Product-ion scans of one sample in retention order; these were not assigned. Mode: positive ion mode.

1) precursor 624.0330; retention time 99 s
331.952 = 0.020
393.969 = 0.031
455.988 = 0.029
475.993 = 0.033
477.988 = 0.051
540.004 = 0.121
558.015 = 0.035
622.028 = 1.000
624.029 = 0.025

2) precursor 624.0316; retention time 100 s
393.968 = 0.038
413.977 = 0.024
415.970 = 0.021
455.985 = 0.030
475.991 = 0.032
477.988 = 0.052
540.003 = 0.119
541.008 = 0.023
558.015 = 0.047
622.029 = 1.000
624.030 = 0.020

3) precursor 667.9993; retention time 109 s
152.055 = 0.040
192.988 = 0.035
202.996 = 0.044
228.908 = 0.040
248.980 = 0.039
280.900 = 0.040
331.948 = 0.047
351.956 = 0.068
395.964 = 0.043
416.984 = 0.038
418.147 = 0.035
455.978 = 0.038
470.664 = 0.052
475.538 = 0.041
477.984 = 0.080
486.581 = 0.044
540.000 = 0.110
558.002 = 0.068
571.348 = 0.044
584.471 = 0.034
585.785 = 0.033
602.023 = 0.044
620.950 = 0.036
621.704 = 0.040
622.024 = 1.000
623.029 = 0.215
624.030 = 0.042
638.489 = 0.039

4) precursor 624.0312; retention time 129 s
331.952 = 0.021
393.969 = 0.029
455.986 = 0.023
475.990 = 0.026
477.987 = 0.057
540.005 = 0.134
558.016 = 0.046
622.028 = 1.000
624.032 = 0.027

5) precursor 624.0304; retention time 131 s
393.969 = 0.039
413.976 = 0.022
415.971 = 0.020
455.986 = 0.020
475.991 = 0.033
477.988 = 0.058
540.005 = 0.138
558.015 = 0.040
622.028 = 1.000
624.031 = 0.028

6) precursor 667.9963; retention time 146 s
141.108 = 0.045
152.056 = 0.042
168.073 = 0.042
249.096 = 0.041
267.039 = 0.043
283.168 = 0.056
313.195 = 0.044
315.782 = 0.041
331.955 = 0.053
340.825 = 0.040
378.994 = 0.039
425.258 = 0.046
448.652 = 0.048
457.127 = 0.039
477.991 = 0.095
478.981 = 0.047
497.698 = 0.039
540.008 = 0.115
558.026 = 0.040
560.934 = 0.046
614.721 = 0.047
621.932 = 0.042
622.025 = 1.000
622.103 = 0.073
622.176 = 0.049
622.555 = 0.043
623.028 = 0.251
624.029 = 0.049

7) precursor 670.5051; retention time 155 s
129.103 = 0.108
155.076 = 0.103
172.109 = 0.106
197.013 = 0.098
286.184 = 0.127
309.155 = 0.120
378.178 = 0.099
381.859 = 0.105
402.909 = 0.106
407.970 = 0.106
451.727 = 0.103
477.982 = 0.155
485.954 = 0.099
489.989 = 0.108
490.743 = 0.117
499.462 = 0.120
501.738 = 0.112
518.372 = 0.106
540.008 = 0.172
540.993 = 0.113
544.721 = 0.098
559.013 = 0.174
596.231 = 0.106
602.009 = 0.115
620.354 = 0.118
622.025 = 1.000
622.642 = 0.105
623.038 = 0.298

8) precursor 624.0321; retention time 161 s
331.952 = 0.024
393.970 = 0.027
413.976 = 0.025
415.969 = 0.023
455.987 = 0.032
475.991 = 0.037
477.987 = 0.054
540.004 = 0.116
558.015 = 0.043
622.028 = 1.000
624.031 = 0.027

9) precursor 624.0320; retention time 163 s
393.969 = 0.037
413.976 = 0.023
455.987 = 0.033
475.992 = 0.033
477.988 = 0.053
540.005 = 0.140
558.015 = 0.041
622.028 = 1.000
624.033 = 0.033

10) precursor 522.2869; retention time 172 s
110.074 = 0.190
129.102 = 0.219
130.047 = 0.164
139.087 = 0.171
157.095 = 0.353
158.100 = 0.234
169.095 = 0.218
185.093 = 0.234
185.165 = 1.000
186.166 = 0.312
187.071 = 0.170
212.136 = 0.157
213.158 = 0.591
215.103 = 0.163
226.116 = 0.205
232.123 = 0.157
244.128 = 0.216
252.125 = 0.151
256.127 = 0.181
284.126 = 0.196
350.187 = 0.157
364.176 = 0.174
371.154 = 0.155
372.696 = 0.213
373.205 = 0.187
461.274 = 0.237
481.237 = 0.144
513.274 = 0.164

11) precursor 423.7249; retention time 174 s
98.102 = 0.170
129.064 = 0.219
129.104 = 0.351
130.061 = 0.258
132.082 = 0.480
136.989 = 0.190
138.014 = 0.167
159.093 = 1.000
165.101 = 0.165
171.075 = 0.335
172.142 = 0.167
199.071 = 0.170
210.118 = 0.219
216.101 = 0.219
217.081 = 0.172
225.146 = 0.213
237.138 = 0.156
238.168 = 0.186
245.088 = 0.240
264.140 = 0.170
265.857 = 0.156
295.190 = 0.208
296.185 = 0.156
313.218 = 0.165
334.149 = 0.158
341.186 = 0.172
342.208 = 0.161
396.222 = 0.179

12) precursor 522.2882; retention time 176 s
129.103 = 0.583
141.104 = 0.199
157.097 = 0.273
158.099 = 0.149
169.097 = 0.261
185.090 = 0.478
185.164 = 1.000
186.167 = 0.181
187.071 = 0.140
209.092 = 0.163
212.137 = 0.147
213.159 = 0.666
214.161 = 0.158
226.117 = 0.339
238.114 = 0.144
244.127 = 0.448
256.126 = 0.217
284.124 = 0.482
309.153 = 0.193
355.178 = 0.154
371.153 = 0.468
372.696 = 0.492
373.195 = 0.177
412.216 = 0.324
413.219 = 0.134
416.212 = 0.192
477.237 = 0.146
513.256 = 0.157

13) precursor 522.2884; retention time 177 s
129.102 = 0.386
141.101 = 0.150
157.096 = 0.267
167.081 = 0.081
169.097 = 0.161
173.128 = 0.096
185.093 = 0.231
185.164 = 1.000
186.166 = 0.084
194.129 = 0.089
201.123 = 0.104
213.159 = 0.496
226.119 = 0.212
238.116 = 0.125
244.127 = 0.198
256.129 = 0.104
284.124 = 0.310
300.190 = 0.122
327.164 = 0.097
345.174 = 0.100
371.153 = 0.237
372.695 = 0.254
373.194 = 0.146
412.216 = 0.193
416.213 = 0.103
461.268 = 0.108
499.249 = 0.084
513.262 = 0.085

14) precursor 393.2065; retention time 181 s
110.072 = 0.065
129.106 = 0.036
149.024 = 0.057
170.100 = 0.035
170.999 = 0.042
181.105 = 0.037
192.083 = 0.035
193.091 = 0.038
217.134 = 0.035
227.110 = 0.042
229.963 = 0.046
235.107 = 0.038
242.113 = 0.036
247.942 = 0.056
254.125 = 0.036
263.063 = 0.040
286.983 = 0.041
291.022 = 0.045
291.953 = 0.036
297.989 = 0.038
300.985 = 0.038
311.945 = 0.038
313.675 = 0.039
317.947 = 0.036
330.159 = 0.039
355.179 = 0.044
389.712 = 0.039
393.206 = 1.000

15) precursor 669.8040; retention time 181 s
171.085 = 0.086
238.129 = 0.083
249.907 = 0.077
251.122 = 0.154
336.148 = 0.128
359.210 = 0.137
373.097 = 0.086
413.217 = 0.096
425.192 = 0.080
475.996 = 0.105
477.991 = 0.086
490.170 = 0.083
508.586 = 0.084
522.613 = 0.079
524.197 = 0.112
540.003 = 0.138
545.251 = 0.085
558.025 = 0.109
566.236 = 0.078
572.018 = 0.090
604.770 = 0.095
614.623 = 0.086
622.027 = 1.000
623.018 = 0.128
623.048 = 0.107
624.026 = 0.086
625.301 = 0.080
640.300 = 0.091

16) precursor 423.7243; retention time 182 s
129.063 = 0.163
129.102 = 0.460
130.065 = 0.313
131.070 = 0.094
132.080 = 0.233
143.080 = 0.144
144.080 = 0.220
155.117 = 0.107
159.090 = 1.000
160.097 = 0.114
169.096 = 0.113
170.058 = 0.147
182.128 = 0.092
186.122 = 0.156
188.103 = 0.133
197.095 = 0.117
199.072 = 0.096
216.097 = 0.237
228.130 = 0.093
230.131 = 0.134
238.149 = 0.111
245.092 = 0.273
253.168 = 0.115
254.128 = 0.097
258.144 = 0.103
295.188 = 0.098
299.180 = 0.102
414.255 = 0.104

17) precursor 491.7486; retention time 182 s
110.071 = 0.372
115.089 = 0.182
136.063 = 0.169
141.066 = 0.375
143.116 = 0.178
156.075 = 1.000
157.078 = 0.158
157.134 = 0.211
159.075 = 0.663
172.069 = 0.219
183.149 = 0.151
185.128 = 0.156
186.090 = 0.201
187.070 = 0.693
188.076 = 0.258
199.072 = 0.153
209.104 = 0.233
215.139 = 0.175
216.097 = 0.462
227.110 = 0.664
228.117 = 0.305
240.093 = 0.155
242.146 = 0.217
258.105 = 0.385
287.133 = 0.500
328.188 = 0.156
343.201 = 0.158
356.205 = 0.201

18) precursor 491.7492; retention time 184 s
110.070 = 0.410
141.066 = 0.311
156.076 = 1.000
157.081 = 0.157
157.131 = 0.184
158.089 = 0.182
159.074 = 0.426
171.077 = 0.148
185.128 = 0.144
186.085 = 0.153
187.069 = 0.655
187.143 = 0.116
188.073 = 0.118
192.073 = 0.119
209.102 = 0.150
212.102 = 0.180
216.097 = 0.542
227.112 = 0.864
228.115 = 0.152
230.112 = 0.168
258.106 = 0.362
285.153 = 0.117
287.134 = 0.254
326.181 = 0.125
382.203 = 0.164
389.714 = 0.122
397.218 = 0.130
398.232 = 0.148

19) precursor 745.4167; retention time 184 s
169.104 = 0.050
225.121 = 0.143
242.147 = 0.051
243.130 = 0.057
248.117 = 0.066
253.164 = 0.195
254.171 = 0.063
288.140 = 0.046
307.090 = 0.048
312.059 = 0.047
322.189 = 0.059
357.725 = 0.052
382.212 = 0.093
393.008 = 0.046
399.230 = 0.063
411.669 = 0.058
442.239 = 0.060
468.710 = 0.048
490.122 = 0.051
555.316 = 0.068
587.342 = 0.048
587.491 = 0.048
599.341 = 0.051
600.820 = 0.046
622.022 = 0.054
701.391 = 0.059
705.938 = 0.057
745.416 = 1.000

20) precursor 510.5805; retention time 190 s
110.072 = 0.466
129.067 = 0.341
136.076 = 1.000
157.133 = 0.335
158.089 = 0.430
173.089 = 0.281
175.117 = 0.509
185.127 = 0.393
201.087 = 0.368
209.103 = 0.283
215.139 = 0.215
243.132 = 0.224
248.111 = 0.274
258.108 = 0.380
266.126 = 0.552
280.142 = 0.255
287.135 = 0.270
304.163 = 0.303
309.178 = 0.209
337.197 = 0.365
350.140 = 0.218
365.188 = 0.374
400.222 = 0.194
408.228 = 0.187
417.240 = 0.322
449.221 = 0.230
488.279 = 0.544
493.242 = 0.200

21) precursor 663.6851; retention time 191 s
102.055 = 0.126
129.100 = 0.448
143.117 = 0.203
166.062 = 0.143
170.071 = 0.118
187.143 = 0.616
215.135 = 0.207
222.114 = 0.174
231.092 = 0.166
237.135 = 0.123
240.135 = 0.128
343.166 = 0.180
350.215 = 0.123
356.153 = 0.120
359.184 = 0.159
400.719 = 0.130
451.253 = 0.141
452.268 = 0.139
519.601 = 0.115
542.285 = 0.187
586.267 = 0.125
591.305 = 0.139
592.322 = 0.293
592.639 = 0.236
592.997 = 0.169
602.028 = 0.218
622.021 = 1.000
639.002 = 0.121

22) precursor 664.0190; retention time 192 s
129.100 = 0.320
134.081 = 0.198
166.057 = 0.404
187.143 = 0.837
188.145 = 0.217
199.108 = 0.187
215.135 = 0.252
217.083 = 0.185
220.098 = 0.228
230.160 = 0.156
237.131 = 0.598
251.151 = 0.211
258.147 = 0.196
280.060 = 0.156
324.173 = 0.161
341.180 = 0.165
350.223 = 0.237
462.984 = 0.163
490.699 = 0.172
519.927 = 0.167
540.024 = 0.198
548.318 = 0.165
592.321 = 0.493
592.645 = 0.344
602.005 = 0.289
613.829 = 0.193
616.287 = 0.165
622.021 = 1.000

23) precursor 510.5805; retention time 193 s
102.056 = 0.270
110.072 = 0.674
129.067 = 0.283
136.075 = 1.000
158.092 = 0.261
173.091 = 0.362
175.118 = 0.712
181.107 = 0.189
185.126 = 0.271
201.085 = 0.491
202.085 = 0.170
209.103 = 0.321
227.103 = 0.294
238.128 = 0.170
248.111 = 0.315
258.108 = 0.254
266.123 = 0.294
269.123 = 0.324
287.135 = 0.211
304.161 = 0.330
337.156 = 0.243
337.198 = 0.316
365.196 = 0.262
417.243 = 0.423
436.225 = 0.216
488.278 = 0.615
489.284 = 0.284
493.250 = 0.213

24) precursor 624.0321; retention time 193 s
393.968 = 0.033
413.975 = 0.021
455.986 = 0.021
475.994 = 0.028
477.989 = 0.040
540.004 = 0.117
558.016 = 0.042
622.028 = 1.000
624.032 = 0.021

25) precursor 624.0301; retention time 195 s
331.955 = 0.022
393.969 = 0.031
413.976 = 0.021
455.986 = 0.031
475.994 = 0.033
477.988 = 0.056
540.004 = 0.130
558.015 = 0.043
622.029 = 1.000
624.031 = 0.027

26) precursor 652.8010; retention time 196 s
129.102 = 1.000
147.113 = 0.235
181.136 = 0.168
209.093 = 0.219
213.087 = 0.120
215.136 = 0.146
215.171 = 0.120
226.117 = 0.373
244.128 = 0.135
258.139 = 0.231
299.679 = 0.117
332.115 = 0.121
344.123 = 0.261
355.156 = 0.156
415.164 = 0.193
425.435 = 0.109
443.211 = 0.123
452.211 = 0.117
468.195 = 0.202
475.820 = 0.112
542.156 = 0.118
544.212 = 0.196
545.205 = 0.155
586.256 = 0.123
611.622 = 0.112
622.035 = 0.185
629.269 = 0.108
652.806 = 0.639

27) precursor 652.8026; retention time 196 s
102.054 = 0.227
129.103 = 1.000
130.089 = 0.196
147.108 = 0.300
184.111 = 0.241
213.086 = 0.457
226.117 = 0.652
227.061 = 0.312
244.126 = 0.259
245.124 = 0.271
258.141 = 0.364
276.153 = 0.194
277.155 = 0.204
295.137 = 0.200
332.120 = 0.324
337.146 = 0.184
344.122 = 0.314
389.236 = 0.186
415.168 = 0.383
447.149 = 0.186
452.211 = 0.178
516.199 = 0.326
531.261 = 0.366
544.203 = 0.328
546.198 = 0.231
589.302 = 0.194
622.026 = 0.213
652.805 = 0.909

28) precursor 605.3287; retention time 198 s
98.058 = 0.244
110.073 = 0.174
129.103 = 1.000
136.075 = 0.168
141.077 = 0.131
156.075 = 0.383
183.146 = 0.193
200.173 = 0.141
227.111 = 0.289
240.136 = 0.145
258.108 = 0.221
286.136 = 0.189
292.130 = 0.145
296.096 = 0.129
300.160 = 0.145
337.206 = 0.146
349.083 = 0.137
352.180 = 0.137
398.215 = 0.129
439.193 = 0.135
459.424 = 0.143
461.799 = 0.133
485.265 = 0.201
499.293 = 0.143
554.322 = 0.156
596.310 = 0.139
599.350 = 0.131
605.322 = 0.320

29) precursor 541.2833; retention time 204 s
110.072 = 0.390
141.069 = 0.258
143.117 = 0.574
153.070 = 0.129
156.076 = 0.854
159.077 = 0.254
171.113 = 0.360
186.093 = 0.129
187.070 = 0.457
188.077 = 0.130
209.097 = 0.156
216.098 = 0.354
222.118 = 0.128
227.111 = 1.000
239.113 = 0.142
258.112 = 0.321
286.139 = 0.426
287.132 = 0.284
312.160 = 0.146
313.148 = 0.132
329.202 = 0.138
355.191 = 0.163
383.189 = 0.140
391.202 = 0.168
397.213 = 0.171
400.219 = 0.140
427.211 = 0.128
538.289 = 0.129

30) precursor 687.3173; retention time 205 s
102.053 = 0.430
110.071 = 0.512
130.048 = 0.378
136.076 = 0.350
148.057 = 0.404
157.133 = 0.280
158.137 = 0.267
201.082 = 0.286
209.101 = 0.237
238.122 = 0.305
258.112 = 0.292
261.147 = 1.000
365.190 = 0.492
379.173 = 0.228
408.233 = 0.265
436.230 = 0.267
443.715 = 0.206
457.212 = 0.288
507.729 = 0.305
521.733 = 0.570
522.230 = 0.260
522.733 = 0.338
540.009 = 0.230
557.249 = 0.368
557.748 = 0.344
602.019 = 0.411
622.020 = 0.387
622.294 = 0.424

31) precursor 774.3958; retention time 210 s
187.071 = 0.207
188.107 = 0.233
197.130 = 0.172
216.096 = 0.501
231.103 = 0.156
258.108 = 1.000
259.105 = 0.213
287.135 = 0.217
288.118 = 0.172
326.170 = 0.166
343.195 = 0.208
359.156 = 0.193
371.186 = 0.294
383.186 = 0.200
404.210 = 0.218
405.218 = 0.222
427.223 = 0.223
472.237 = 0.348
500.261 = 0.178
527.206 = 0.179
542.258 = 0.155
551.241 = 0.191
568.271 = 0.260
640.291 = 0.164
657.316 = 0.472
658.320 = 0.241
756.380 = 0.156
774.394 = 0.334

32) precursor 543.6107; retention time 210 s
127.050 = 0.344
129.102 = 0.412
145.061 = 0.334
161.092 = 0.307
171.073 = 0.205
173.055 = 0.345
183.114 = 0.349
185.090 = 0.276
201.123 = 0.537
213.086 = 0.951
226.153 = 0.957
227.159 = 0.204
229.118 = 0.207
240.129 = 0.207
246.183 = 0.313
284.122 = 1.000
286.137 = 0.196
303.110 = 0.228
306.146 = 0.195
314.147 = 0.199
325.220 = 0.226
337.164 = 0.246
355.197 = 0.279
383.191 = 0.238
385.170 = 0.193
436.180 = 0.226
438.232 = 0.230
471.329 = 0.453

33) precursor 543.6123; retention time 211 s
116.073 = 0.182
127.050 = 0.453
129.102 = 0.522
143.115 = 0.340
145.061 = 0.206
161.092 = 0.284
173.057 = 0.174
173.129 = 0.183
183.111 = 0.197
185.090 = 0.377
187.068 = 0.198
201.125 = 0.225
209.101 = 0.179
213.086 = 0.883
226.153 = 1.000
246.178 = 0.384
256.163 = 0.205
284.122 = 0.786
285.127 = 0.261
286.136 = 0.378
303.106 = 0.174
314.137 = 0.187
355.193 = 0.271
373.179 = 0.229
383.194 = 0.233
471.325 = 0.414
472.330 = 0.225
511.239 = 0.179

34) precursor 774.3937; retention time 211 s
197.128 = 0.192
216.097 = 0.550
225.122 = 0.244
258.108 = 1.000
287.137 = 0.312
288.121 = 0.279
301.148 = 0.194
303.162 = 0.201
341.136 = 0.192
342.197 = 0.321
343.191 = 0.272
353.179 = 0.227
358.339 = 0.178
371.190 = 0.194
387.191 = 0.325
404.216 = 0.365
409.181 = 0.192
472.231 = 0.223
473.240 = 0.223
499.218 = 0.204
517.797 = 0.183
583.341 = 0.190
586.275 = 0.253
639.311 = 0.265
640.292 = 0.319
657.314 = 0.524
756.395 = 0.255
774.395 = 0.208

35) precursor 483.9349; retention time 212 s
110.071 = 0.749
129.105 = 0.711
141.063 = 0.169
143.119 = 0.169
155.086 = 0.184
156.077 = 0.952
157.060 = 0.189
157.096 = 0.237
171.112 = 0.230
171.149 = 0.401
172.154 = 0.171
181.108 = 0.283
185.124 = 0.187
186.088 = 0.241
199.138 = 0.403
200.140 = 0.182
212.100 = 0.173
228.133 = 0.171
257.124 = 0.262
276.145 = 0.225
293.156 = 0.210
299.175 = 0.333
301.130 = 0.208
319.140 = 0.242
325.175 = 0.201
351.158 = 0.291
481.261 = 1.000
482.266 = 0.431

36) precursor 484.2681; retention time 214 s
110.071 = 0.667
120.084 = 0.239
129.103 = 0.646
143.116 = 0.181
155.073 = 0.237
155.091 = 0.204
156.076 = 1.000
157.096 = 0.210
171.149 = 0.595
186.084 = 0.342
199.140 = 0.204
209.103 = 0.327
226.156 = 0.221
228.133 = 0.333
249.159 = 0.188
257.133 = 0.208
258.132 = 0.199
266.159 = 0.298
296.120 = 0.186
319.140 = 0.289
327.205 = 0.206
411.197 = 0.224
429.213 = 0.269
430.213 = 0.226
441.235 = 0.192
447.233 = 0.427
481.257 = 0.407
482.273 = 0.318

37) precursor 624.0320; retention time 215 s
331.953 = 0.021
393.970 = 0.025
415.972 = 0.029
455.987 = 0.030
475.992 = 0.027
477.988 = 0.050
540.005 = 0.126
558.015 = 0.048
622.028 = 1.000
624.030 = 0.024

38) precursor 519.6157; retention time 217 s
129.103 = 0.456
130.065 = 0.174
139.086 = 0.246
141.101 = 0.376
146.068 = 0.176
155.078 = 0.171
157.099 = 0.160
159.090 = 1.000
169.093 = 0.158
170.059 = 0.158
185.163 = 0.666
213.159 = 0.283
216.141 = 0.179
226.114 = 0.211
237.138 = 0.189
244.134 = 0.246
245.088 = 0.621
262.118 = 0.306
265.131 = 0.152
271.182 = 0.218
284.123 = 0.290
371.152 = 0.174
372.188 = 0.178
404.177 = 0.158
409.153 = 0.173
412.222 = 0.230
484.276 = 0.198
514.277 = 0.160

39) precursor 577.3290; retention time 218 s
129.102 = 0.933
169.095 = 0.287
173.125 = 0.327
183.149 = 0.365
185.093 = 0.336
185.162 = 0.292
186.116 = 0.319
213.157 = 0.287
223.138 = 0.327
226.117 = 0.342
228.163 = 0.479
244.123 = 0.523
256.123 = 0.278
284.123 = 0.310
412.228 = 0.284
427.745 = 0.468
428.291 = 0.307
428.741 = 0.327
431.259 = 0.287
443.247 = 0.319
453.251 = 0.301
471.260 = 0.351
477.247 = 0.284
511.779 = 0.298
528.297 = 0.477
530.258 = 0.316
563.322 = 0.339
577.322 = 1.000

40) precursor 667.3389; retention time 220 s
111.079 = 0.087
129.103 = 0.226
131.054 = 0.087
144.063 = 0.123
156.074 = 0.170
186.122 = 0.091
199.069 = 0.107
202.127 = 0.086
217.080 = 0.176
227.065 = 0.146
245.073 = 0.118
256.085 = 0.087
298.131 = 0.084
304.114 = 0.085
308.204 = 0.105
316.111 = 0.124
319.130 = 0.094
326.151 = 0.106
341.138 = 0.155
359.177 = 0.086
387.153 = 0.114
409.250 = 0.085
535.283 = 0.087
568.056 = 0.118
622.025 = 1.000
646.206 = 0.090
649.343 = 0.094
661.023 = 0.096

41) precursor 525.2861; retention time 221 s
102.058 = 0.040
110.074 = 0.068
120.079 = 0.057
129.103 = 0.132
130.107 = 0.046
153.068 = 0.057
159.091 = 0.054
187.102 = 0.037
189.085 = 0.037
197.164 = 0.065
201.123 = 0.051
203.098 = 0.048
215.139 = 0.053
216.126 = 0.043
224.098 = 0.035
228.135 = 0.049
244.163 = 0.074
280.223 = 0.035
290.100 = 0.102
332.165 = 0.037
357.248 = 0.046
390.184 = 0.036
412.207 = 0.037
449.217 = 0.059
472.190 = 0.037
493.273 = 0.046
514.285 = 0.047
525.287 = 1.000

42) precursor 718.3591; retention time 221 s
129.102 = 1.000
130.048 = 0.318
136.074 = 0.568
147.077 = 0.438
148.080 = 0.174
175.086 = 0.150
181.059 = 0.168
186.125 = 0.201
197.128 = 0.146
198.121 = 0.149
213.087 = 0.314
226.116 = 0.223
233.130 = 0.152
240.134 = 0.232
241.077 = 0.165
244.131 = 0.223
294.172 = 0.196
297.152 = 0.153
310.140 = 0.348
323.138 = 0.174
379.195 = 0.174
465.276 = 0.147
467.737 = 0.153
528.279 = 0.158
544.227 = 0.147
563.274 = 0.240
563.810 = 0.162
631.984 = 0.149

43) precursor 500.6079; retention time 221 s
110.073 = 0.519
120.083 = 0.239
129.100 = 0.994
141.065 = 0.273
141.103 = 0.317
155.081 = 0.267
155.118 = 0.545
157.096 = 0.341
158.096 = 0.350
159.090 = 0.392
167.078 = 0.230
185.091 = 0.298
185.165 = 0.346
188.070 = 1.000
195.116 = 0.260
205.097 = 0.562
211.097 = 0.234
213.160 = 0.344
215.137 = 0.414
216.093 = 0.567
226.116 = 0.282
240.133 = 0.295
244.164 = 0.236
276.131 = 0.271
283.206 = 0.245
300.181 = 0.326
400.880 = 0.313
412.208 = 0.234

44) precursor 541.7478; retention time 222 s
104.054 = 0.124
110.073 = 0.148
132.100 = 0.134
136.086 = 0.156
166.061 = 0.144
181.107 = 0.299
184.109 = 0.102
186.084 = 0.112
192.076 = 0.277
203.137 = 0.191
209.103 = 1.000
209.138 = 0.098
210.106 = 0.164
212.102 = 0.383
237.128 = 0.084
238.117 = 0.310
247.118 = 0.125
248.124 = 0.084
297.136 = 0.092
308.172 = 0.279
330.127 = 0.107
351.204 = 0.126
352.162 = 0.107
423.202 = 0.127
467.183 = 0.127
520.216 = 0.091
538.224 = 0.495
539.222 = 0.176

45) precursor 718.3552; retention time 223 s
102.052 = 0.211
120.084 = 0.185
129.101 = 1.000
132.077 = 0.251
147.075 = 0.256
148.076 = 0.188
209.087 = 0.313
213.082 = 0.157
215.135 = 0.225
226.121 = 0.460
227.099 = 0.223
231.122 = 0.197
240.092 = 0.162
240.130 = 0.166
244.099 = 0.185
244.130 = 0.239
258.105 = 0.167
275.096 = 0.188
310.130 = 0.263
319.137 = 0.221
345.139 = 0.202
391.192 = 0.206
463.267 = 0.160
561.237 = 0.181
564.302 = 0.258
595.303 = 0.178
622.027 = 0.218
668.273 = 0.167

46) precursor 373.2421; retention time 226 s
51.069 = 0.141
98.090 = 0.153
100.971 = 0.139
110.071 = 0.414
119.050 = 0.147
120.080 = 0.265
132.103 = 0.271
136.077 = 0.192
143.118 = 0.441
151.072 = 0.141
156.074 = 0.155
157.133 = 1.000
158.137 = 0.157
166.059 = 0.212
168.061 = 0.147
168.887 = 0.145
178.061 = 0.143
189.121 = 0.408
195.086 = 0.271
207.118 = 0.149
233.067 = 0.145
242.146 = 0.231
270.972 = 0.159
271.939 = 0.335
277.007 = 0.139
310.984 = 0.235
312.195 = 0.159
355.950 = 0.177

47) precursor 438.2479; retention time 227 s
110.071 = 1.000
111.076 = 0.348
129.103 = 0.535
141.067 = 0.280
143.116 = 0.565
157.097 = 0.281
158.092 = 0.254
159.077 = 0.194
169.058 = 0.204
171.113 = 0.280
171.149 = 0.524
183.113 = 0.195
185.125 = 0.263
186.087 = 0.517
189.125 = 0.201
197.128 = 0.221
199.138 = 0.354
200.134 = 0.245
209.104 = 0.220
228.134 = 0.424
240.133 = 0.199
248.152 = 0.182
257.123 = 0.309
258.105 = 0.364
266.160 = 0.495
286.139 = 0.236
310.176 = 0.409
337.189 = 0.193

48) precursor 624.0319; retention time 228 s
129.102 = 0.026
393.970 = 0.027
413.976 = 0.021
455.985 = 0.020
475.992 = 0.035
477.989 = 0.048
540.004 = 0.102
558.014 = 0.047
622.028 = 1.000
624.031 = 0.027

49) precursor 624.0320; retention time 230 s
129.102 = 0.023
393.970 = 0.029
455.984 = 0.021
475.991 = 0.032
477.987 = 0.043
540.004 = 0.135
558.015 = 0.037
622.029 = 1.000
624.031 = 0.025

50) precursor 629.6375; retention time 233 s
101.069 = 0.155
102.057 = 0.136
110.071 = 0.171
115.088 = 0.146
129.102 = 0.182
130.051 = 0.140
132.079 = 0.131
143.081 = 0.238
148.059 = 0.730
157.130 = 0.140
159.091 = 1.000
193.094 = 0.161
226.111 = 0.152
237.125 = 0.267
261.142 = 0.578
266.127 = 0.164
267.125 = 0.147
272.129 = 0.135
329.148 = 0.156
337.157 = 0.148
394.174 = 0.167
483.249 = 0.144
503.749 = 0.167
554.285 = 0.134
568.271 = 0.180
607.298 = 0.199
614.346 = 0.164
625.362 = 0.141

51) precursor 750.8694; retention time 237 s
129.103 = 0.446
171.075 = 0.425
173.057 = 0.457
213.088 = 0.472
226.154 = 0.863
268.123 = 0.257
274.105 = 0.347
284.123 = 0.870
286.139 = 0.507
326.102 = 0.436
343.118 = 0.250
343.232 = 1.000
355.161 = 0.472
355.197 = 0.269
373.170 = 0.401
383.192 = 0.476
411.191 = 0.378
429.212 = 0.285
438.199 = 0.557
456.204 = 0.396
457.214 = 0.389
514.271 = 0.726
514.759 = 0.394
564.784 = 0.300
645.338 = 0.323
685.290 = 0.271
733.865 = 0.267
744.398 = 0.276

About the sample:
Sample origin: Homo sapiens
Instrument: maXis
Method: aqueous extract, maXis
Material: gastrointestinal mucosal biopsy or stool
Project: Human dataset
MassIVE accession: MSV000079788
